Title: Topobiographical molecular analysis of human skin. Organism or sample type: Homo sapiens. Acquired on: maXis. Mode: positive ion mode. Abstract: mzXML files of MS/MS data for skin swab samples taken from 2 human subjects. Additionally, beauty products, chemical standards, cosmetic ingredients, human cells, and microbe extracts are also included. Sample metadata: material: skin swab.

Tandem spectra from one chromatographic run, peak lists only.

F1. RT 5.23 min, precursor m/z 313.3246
95.085 168
96.088 221
105.033 283
109.067 248
109.100 177
120.076 177
123.116 159
133.106 186
139.111 168
147.111 168
149.059 796
165.124 177
186.132 177
223.022 168
229.990 177
234.109 186
235.169 239
268.263 999
269.267 274
271.268 265
273.267 212
277.213 265
279.225 177
293.202 168
294.252 239
294.276 168
295.238 168
311.688 221

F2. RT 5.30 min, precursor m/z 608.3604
105.068 64
107.048 91
107.085 55
111.025 60
117.069 62
123.042 50
131.990 48
139.015 50
141.062 52
145.107 72
183.028 57
187.115 52
189.117 52
197.056 50
217.138 60
223.102 50
225.108 48
237.112 52
242.060 50
242.141 48
243.054 48
256.967 50
275.121 48
307.173 67
364.218 48
365.133 999
365.276 48
366.139 136
367.142 107
416.234 52
427.705 52
429.232 52
444.335 48
543.365 67
571.366 50
605.356 72

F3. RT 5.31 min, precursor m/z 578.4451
99.045 98
125.093 69
139.081 94
174.131 69
182.187 94
188.041 80
219.179 98
221.052 90
222.114 83
224.074 69
227.123 76
230.150 69
243.082 76
243.110 69
244.227 72
266.212 174
267.097 69
278.242 69
313.189 72
332.194 80
333.193 148
335.218 348
336.144 72
336.221 246
337.102 999
338.106 268
351.140 76
383.163 87
405.222 76
422.132 72
422.205 83
459.338 80
540.363 98
541.351 72
542.375 94
543.339 98

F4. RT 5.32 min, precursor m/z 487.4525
93.071 45
99.081 57
109.097 59
125.090 47
135.076 50
144.055 54
175.106 52
180.979 45
197.028 50
219.135 50
226.214 95
227.075 45
227.207 52
243.095 85
243.141 54
244.226 999
245.149 118
245.226 137
249.142 50
252.110 47
252.155 64
266.206 111
267.214 71
277.119 57
290.147 52
294.225 57
327.158 52
332.262 45
349.239 47
358.160 47
433.303 47
434.173 57
450.323 47
471.343 47
485.280 54
485.732 64

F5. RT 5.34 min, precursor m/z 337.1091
123.119 110
125.093 104
148.070 148
151.101 137
153.098 115
176.997 104
185.013 110
194.125 121
195.104 104
207.157 115
211.058 115
212.081 110
215.069 115
235.123 104
236.110 137
250.113 104
277.189 132
278.174 104
281.242 220
284.073 132
313.058 104
313.199 115
317.201 104
319.226 121
320.201 143
321.168 82
321.205 82
331.227 159
335.220 999

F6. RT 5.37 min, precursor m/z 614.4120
252.265 82
253.272 45
264.266 53
282.278 999
283.281 177
300.289 747
301.290 179

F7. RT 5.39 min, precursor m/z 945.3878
105.033 48
106.035 70
129.082 42
149.058 234
160.990 59
195.071 53
197.010 66
215.020 59
221.117 42
249.040 64
259.042 40
267.054 77
285.062 61
287.174 40
337.098 42
354.167 44
368.200 50
371.077 116
388.328 44
389.089 66
509.265 50
527.236 44
528.232 53
565.137 48
631.259 999
631.515 42
632.265 412
633.252 145
634.368 46
635.192 50
649.268 188
650.272 81
651.282 44
672.284 52
677.097 40
785.364 42

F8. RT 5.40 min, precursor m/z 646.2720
105.033 87
149.059 667
150.061 88
315.122 271
316.124 73
332.148 71
337.103 999

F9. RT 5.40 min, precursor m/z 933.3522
105.035 79
119.087 56
143.086 56
147.088 56
149.059 142
160.987 79
187.012 61
197.012 124
197.098 54
249.042 119
267.053 159
268.058 54
285.063 84
327.051 131
333.085 54
337.104 91
345.061 119
347.012 70
353.065 77
371.079 278
372.078 105
389.085 217
393.229 54
439.270 61
451.038 336
452.035 65
469.043 437
470.048 105
493.276 77
615.034 70
619.225 999
620.227 345
621.232 142
622.244 79
637.233 145
933.340 133

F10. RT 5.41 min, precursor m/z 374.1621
105.033 297
149.059 999
150.063 112

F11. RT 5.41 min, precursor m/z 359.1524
105.032 123
149.060 999
150.062 100
163.074 97
343.251 43

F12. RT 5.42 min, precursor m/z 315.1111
105.033 253
149.059 999
150.062 86

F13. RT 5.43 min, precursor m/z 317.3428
105.033 184
149.059 999
150.062 153

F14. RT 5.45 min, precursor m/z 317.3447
105.032 100
106.034 46
149.059 999
150.062 175
155.142 44
263.235 51

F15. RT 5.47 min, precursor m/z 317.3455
105.032 203
137.095 40
149.059 999
150.062 165
159.968 40
263.239 47
281.248 40
297.206 43

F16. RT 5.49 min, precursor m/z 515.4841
258.241 999
258.278 192
259.246 203

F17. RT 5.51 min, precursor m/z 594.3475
125.099 73
127.075 69
134.106 69
141.116 66
145.097 63
179.146 82
191.104 69
195.135 63
203.091 73
258.242 66
259.177 76
275.127 73
291.136 99
293.216 79
297.165 73
307.138 63
311.125 775
312.125 204
313.121 66
317.219 102
329.077 63
329.106 69
329.214 63
337.104 999
338.106 320
377.239 79
389.179 69
398.167 79
539.347 96
560.330 66
560.415 69
563.403 76
573.138 69
577.329 73
579.615 66
591.368 69

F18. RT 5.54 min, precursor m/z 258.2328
95.088 135
103.075 275
109.097 113
110.120 157
112.954 130
123.080 135
123.116 86
127.110 86
149.132 119
153.126 151
159.137 108
165.167 124
183.174 378
184.172 103
210.092 130
218.150 103
237.225 119
240.230 999
240.271 162
241.152 119
241.215 865
241.263 113
242.219 400
256.255 76

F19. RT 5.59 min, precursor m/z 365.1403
105.078 832
108.998 699
109.100 666
123.038 632
135.047 699
162.909 732
163.076 632
163.142 765
165.121 666
199.169 533
214.070 666
231.142 866
249.142 632
267.164 732
323.157 433
341.134 999
344.186 632
347.206 632
348.748 632
359.169 732
363.337 632

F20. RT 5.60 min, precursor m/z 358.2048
105.033 200
106.035 76
107.052 69
107.083 65
109.106 79
117.070 65
119.050 83
121.054 69
123.044 65
123.080 83
130.049 76
133.067 93
135.089 107
153.125 65
161.095 210
161.127 72
163.074 651
164.078 148
165.139 90
167.068 72
173.092 121
175.148 83
189.130 69
191.105 999
192.111 307
193.108 59
193.151 76
228.062 93
282.156 79
301.219 83
307.253 79
321.239 65
323.214 65
327.258 69
339.250 100
355.272 79

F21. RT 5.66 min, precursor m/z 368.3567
91.057 262
99.041 212
107.085 202
145.098 202
147.109 212
159.119 192
166.091 232
179.143 162
183.098 202
202.066 222
210.123 212
211.064 222
217.191 212
226.880 192
233.220 222
254.211 222
258.972 212
267.155 131
268.256 182
277.221 242
278.217 151
282.273 424
285.274 202
304.142 242
333.108 192
351.256 434
366.136 999
366.360 131

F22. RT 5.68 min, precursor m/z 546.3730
95.087 130
119.085 136
128.951 124
146.088 136
164.040 124
173.133 118
185.081 124
213.114 130
229.141 143
238.949 118
247.933 155
298.163 130
299.142 118
327.195 186
337.101 93
339.945 118
354.156 136
369.227 118
389.246 136
392.284 155
400.203 118
411.292 149
429.265 81
470.280 124
482.260 124
487.231 143
495.310 130
503.319 161
504.314 192
509.319 124
525.340 124
527.287 118
531.262 143
543.278 93
543.330 167
546.367 999

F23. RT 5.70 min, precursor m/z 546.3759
109.100 431
128.059 327
130.082 465
149.057 517
163.107 379
177.087 327
189.125 379
201.112 431
227.198 344
249.152 327
265.135 379
266.143 396
269.148 344
318.162 344
358.243 344
369.200 362
453.252 431
474.364 396
487.307 482
503.316 999
504.321 241
505.349 276
526.988 414
532.307 362
538.910 431
544.321 396

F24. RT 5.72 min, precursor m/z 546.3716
104.057 202
122.058 219
123.038 175
135.082 193
203.062 167
205.196 245
221.123 184
233.073 167
241.149 167
249.152 219
252.951 193
254.071 193
337.103 202
358.085 202
429.269 167
482.985 175
489.253 210
489.315 175
503.315 263
526.320 167
533.312 184
543.282 202
544.271 123
546.371 999

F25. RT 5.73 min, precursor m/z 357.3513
91.057 41
96.090 47
105.033 70
123.111 43
125.093 47
137.125 49
163.075 752
163.114 51
163.145 41
167.112 49
183.101 41
187.055 45
227.111 53
237.222 78
239.232 51
245.229 72
255.207 49
263.230 86
270.173 43
278.262 41
296.294 999
297.298 232
303.229 49
309.253 45
321.244 43
322.228 41
327.237 43
332.291 43
343.157 43
355.279 51
357.347 641

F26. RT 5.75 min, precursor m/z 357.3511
105.034 164
109.100 53
123.117 69
128.992 61
133.100 58
163.075 430
175.151 67
191.105 50
192.977 53
201.123 97
229.188 47
239.168 94
263.230 86
296.294 999
297.297 172
298.296 55
311.042 64
319.209 53
333.075 55
355.242 72
355.284 42
355.372 130
357.349 400

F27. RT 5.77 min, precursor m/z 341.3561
97.102 38
102.053 46
105.034 108
106.038 52
109.098 36
123.115 40
131.064 36
137.048 46
151.115 38
163.075 329
164.081 42
193.118 40
231.216 44
240.226 44
241.234 38
244.003 29
250.188 36
251.197 31
296.293 154
297.296 86
307.182 35
323.225 40
325.236 33
325.273 38
341.352 999

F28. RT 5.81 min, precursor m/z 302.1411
105.033 168
163.074 999
164.077 141
165.079 41

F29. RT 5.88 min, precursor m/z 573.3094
94.070 52
109.063 57
125.095 57
135.082 57
155.011 57
155.106 107
171.101 52
188.101 52
191.151 52
227.105 68
227.201 97
259.126 55
273.139 65
290.255 60
313.272 999
314.276 133
317.053 55
340.360 63
355.673 55
361.273 57
394.239 70
401.154 70
401.285 81
413.274 57
493.245 55
514.307 57
535.284 60
536.324 55
537.287 86
537.337 94
554.337 60
555.291 104
556.298 73
557.276 55
557.351 94
570.889 55

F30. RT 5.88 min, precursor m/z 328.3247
97.964 52
105.032 63
109.090 59
113.960 49
121.098 73
123.119 63
125.135 52
157.094 47
163.078 61
163.145 47
177.090 49
178.054 45
187.164 47
221.099 59
239.238 52
255.074 45
267.265 82
280.299 45
281.305 56
285.278 281
292.300 108
293.281 52
303.292 84
304.277 52
309.072 52
310.309 999
311.165 56
311.314 258
326.238 47
326.340 54

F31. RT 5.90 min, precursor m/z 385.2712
119.085 55
121.098 60
126.098 63
138.091 60
159.102 58
165.096 55
182.113 153
189.166 75
191.173 55
195.074 69
199.149 58
209.188 66
228.173 63
240.234 40
296.144 55
304.128 75
312.255 43
315.194 63
322.304 78
334.280 58
343.297 58
357.701 75
360.232 55
365.261 46
369.177 55
369.210 40
376.741 60
382.318 60
383.240 66
383.361 58
385.266 999

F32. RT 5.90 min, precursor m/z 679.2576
106.036 70
124.997 88
126.053 99
142.995 88
163.051 77
163.109 70
172.122 70
184.068 80
189.114 84
195.132 99
264.094 102
270.049 73
305.114 88
317.173 135
320.222 77
333.180 88
337.103 999
338.107 351
338.203 80
341.237 88
365.010 73
365.135 940
366.136 172
407.260 80
415.143 73
441.240 117
441.712 73
471.268 73
473.320 113
493.267 77
501.261 80
522.268 80
640.014 77
659.347 80
663.396 80
677.338 146

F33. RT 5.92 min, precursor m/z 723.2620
104.108 66
105.027 63
105.070 70
112.083 66
175.093 73
189.111 77
197.092 66
211.018 73
243.103 70
255.160 80
261.146 98
295.180 94
301.240 70
347.172 73
349.198 84
369.219 70
381.106 999
381.221 77
382.112 224
383.112 91
384.273 66
385.267 583
386.228 84
427.119 80
451.463 73
461.261 66
528.722 80
542.738 80
542.794 84
545.284 70
574.353 84
576.346 73
590.025 80
637.312 73
721.353 63
721.407 189

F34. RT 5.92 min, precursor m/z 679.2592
107.085 60
109.098 80
122.102 92
143.105 69
151.144 63
157.097 57
163.077 66
167.066 72
169.089 63
180.108 63
183.069 75
185.008 57
282.173 57
321.155 60
327.108 69
335.197 60
336.028 60
337.104 999
338.107 342
338.263 83
341.243 60
357.246 63
357.293 57
365.135 881
366.138 146
367.142 63
401.070 60
408.209 57
444.111 60
456.411 66
459.171 57
470.332 57
512.248 63
600.814 72
625.507 57
665.405 63

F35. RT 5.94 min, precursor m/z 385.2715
138.089 215
139.093 75
156.099 57
157.094 57
159.079 57
163.005 59
163.075 65
171.094 51
196.094 541
197.095 51
211.110 51
245.076 57
259.997 57
282.116 57
300.068 51
306.275 51
307.194 51
322.307 159
323.315 59
339.151 59
353.262 102
365.208 59
365.263 57
383.340 48
385.266 999

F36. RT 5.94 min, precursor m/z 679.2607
127.080 56
133.100 62
137.053 59
174.011 56
184.125 65
191.134 56
193.157 59
211.113 68
211.133 74
235.206 59
261.168 56
277.113 56
283.206 71
292.230 71
323.232 71
335.210 47
337.105 999
337.236 59
338.108 189
339.034 68
365.134 421
366.139 189
367.138 77
369.139 68
385.273 47
401.158 56
407.330 65
423.256 71
471.225 65
579.343 56
587.352 59
638.316 56
642.421 91
663.324 56
677.333 56
677.386 82

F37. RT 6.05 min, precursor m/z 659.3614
95.050 66
105.029 76
133.086 99
138.018 76
197.123 73
213.154 73
225.159 69
227.132 66
227.198 63
233.146 66
239.072 66
273.037 66
301.216 102
309.285 66
319.223 69
344.164 73
350.160 63
364.679 79
365.135 999
366.140 336
371.112 66
402.932 69
436.292 66
461.252 66
473.363 86
484.755 73
489.231 129
491.264 63
493.260 69
529.307 63
575.434 82
613.334 63
621.381 66
625.337 66
638.506 69
657.304 56

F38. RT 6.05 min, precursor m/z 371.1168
102.089 153
105.034 639
105.053 91
106.037 87
121.098 100
135.049 83
148.969 100
150.978 87
163.075 833
164.078 199
203.125 83
212.099 87
244.007 91
247.002 108
258.010 87
262.995 104
265.007 112
277.212 91
283.038 83
293.027 120
295.034 91
299.008 133
310.095 100
310.309 133
326.327 95
336.322 87
354.270 137
368.145 220
369.123 162
369.166 108
369.351 124
369.424 116
371.113 999

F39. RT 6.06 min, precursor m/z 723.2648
105.033 42
184.073 47
205.121 53
365.137 98
381.110 999
382.111 311
383.110 125
384.104 42

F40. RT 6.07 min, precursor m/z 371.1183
95.085 51
98.976 64
102.093 49
105.033 999
106.034 77
145.068 51
147.073 47
163.074 955
163.973 44
191.003 58
209.023 73
221.114 60
235.005 75
238.995 49
246.991 49
257.017 47
269.220 42
273.003 49
293.027 71
295.044 62
297.043 51
297.250 49
309.093 166
310.094 58
310.308 58
327.255 55
343.021 47
351.147 47
353.184 47
368.138 47
369.119 109
369.292 58
369.348 51
